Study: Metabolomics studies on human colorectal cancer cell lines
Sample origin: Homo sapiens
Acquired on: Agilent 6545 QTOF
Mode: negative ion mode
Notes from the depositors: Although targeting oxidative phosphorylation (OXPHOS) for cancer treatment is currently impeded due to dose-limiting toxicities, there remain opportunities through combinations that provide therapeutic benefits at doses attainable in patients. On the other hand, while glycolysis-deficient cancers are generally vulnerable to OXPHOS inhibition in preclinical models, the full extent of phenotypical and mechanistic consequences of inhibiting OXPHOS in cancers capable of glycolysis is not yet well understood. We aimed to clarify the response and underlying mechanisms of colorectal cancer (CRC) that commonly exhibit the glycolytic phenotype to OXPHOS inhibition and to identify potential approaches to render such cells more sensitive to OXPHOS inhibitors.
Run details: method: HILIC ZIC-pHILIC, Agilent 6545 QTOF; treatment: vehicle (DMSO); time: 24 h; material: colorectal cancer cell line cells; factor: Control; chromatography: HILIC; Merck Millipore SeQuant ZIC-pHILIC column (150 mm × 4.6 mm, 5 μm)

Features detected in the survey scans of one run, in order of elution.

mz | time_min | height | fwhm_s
313.930 | 19.43 | 4.2e3 | 42
146.025 | 19.43 | 2.9e3 | 61
371.537 | 19.43 | 2.7e3 | 20
78.978 | 19.46 | 3.1e3 | 7
137.936 | 19.47 | 3.2e3 | 24
350.869 | 19.48 | 2.7e3 | 62
239.158 | 19.48 | 2.1e3 | 67
156.960 | 19.49 | 3.5e3 | 5
417.094 | 19.49 | 3.5e3 | 11
132.030 | 19.49 | 3.3e3 | 19
132.045 | 19.49 | 2.0e3 | 13
233.924 | 19.50 | 6.5e3 | 66
234.924 | 19.50 | 5.9e3 | 30
200.952 | 19.50 | 1.8e3 | 20
310.901 | 19.51 | 5.6e3 | 60
238.127 | 19.51 | 1.9e3 | 66
234.004 | 19.52 | 3.4e3 | 55
330.979 | 19.55 | 3.8e3 | 53
137.987 | 19.55 | 2.4e3 | 55
234.023 | 19.56 | 2.0e3 | 39
156.946 | 19.57 | 6.3e3 | 30
237.143 | 19.57 | 3.7e3 | 20
310.876 | 19.57 | 3.6e3 | 49
190.014 | 19.57 | 3.5e3 | 76
306.097 | 19.57 | 2.2e3 | 31
155.962 | 19.58 | 4.8e3 | 72
189.031 | 19.58 | 1.8e3 | 39
61.999 | 19.61 | 5.0e3 | 38
560.899 | 19.61 | 4.0e3 | 5
231.005 | 19.61 | 2.5e3 | 106
204.930 | 19.61 | 2.2e3 | 16
101.025 | 19.61 | 2.1e3 | 19
125.038 | 19.61 | 1.9e3 | 25
394.997 | 19.63 | 2.7e3 | 39
257.925 | 19.63 | 2.6e3 | 5
242.980 | 19.63 | 2.2e3 | 33
257.930 | 19.64 | 2.3e3 | 17
221.012 | 19.65 | 4.8e3 | 25
125.024 | 19.65 | 3.6e3 | 26
78.977 | 19.65 | 3.2e3 | 5
